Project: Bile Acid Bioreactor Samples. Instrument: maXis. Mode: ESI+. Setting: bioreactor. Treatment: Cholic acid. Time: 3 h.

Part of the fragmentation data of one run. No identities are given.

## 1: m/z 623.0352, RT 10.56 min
strong (>30%): 540.006 623.033 477.990 558.018
medium (5-30%): 455.989 393.972 475.995 415.972 413.978 331.954 541.010 478.989 351.963 289.946

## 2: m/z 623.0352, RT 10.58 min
strong (>30%): 623.032 540.006 477.991
medium (5-30%): 558.018 393.971 475.996 455.987 541.011 413.979 415.973 331.955 457.985 478.988
weak (<5%): 351.958

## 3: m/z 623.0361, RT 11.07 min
strong (>30%): 623.034 540.004 477.988
medium (5-30%): 558.017 455.986 475.992 393.972 541.008 415.975 413.978 331.955 351.959 353.955
weak (<5%): 289.944

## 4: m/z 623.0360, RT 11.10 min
strong (>30%): 623.033 540.006 477.989 558.016
medium (5-30%): 475.994 393.969 455.987 415.973 413.976 541.006 331.954 351.958 457.981 395.971

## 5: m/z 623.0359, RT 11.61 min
strong (>30%): 540.007 623.032 477.991 475.988 558.016
medium (5-30%): 541.008 455.988 393.971 415.965 331.952 413.972 351.957 269.946 478.979

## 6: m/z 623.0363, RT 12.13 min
strong (>30%): 216.918 623.042 158.967 176.063 477.991 540.012 476.000 333.939 135.004 412.378 393.976 178.979 226.952

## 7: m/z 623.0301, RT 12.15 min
strong (>30%): 623.029 540.009 226.955 477.989 158.961 99.996 216.925
medium (5-30%): 541.016 286.928 619.400 411.976 445.183 533.269

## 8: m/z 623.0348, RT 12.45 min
strong (>30%): 540.015 331.952 540.997 226.956

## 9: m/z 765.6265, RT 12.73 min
strong (>30%): 765.624
medium (5-30%): 226.950

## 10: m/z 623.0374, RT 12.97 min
strong (>30%): 623.035 540.003
medium (5-30%): 477.987 227.008 353.950 415.955

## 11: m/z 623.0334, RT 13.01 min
strong (>30%): 539.996 309.958 370.976 621.399 541.022 375.963 477.990 319.051

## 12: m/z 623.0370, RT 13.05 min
strong (>30%): 623.037 540.007 477.990
medium (5-30%): 289.944 475.986 288.939 184.106 416.959 269.932 107.965 191.954 90.975 233.071 186.005
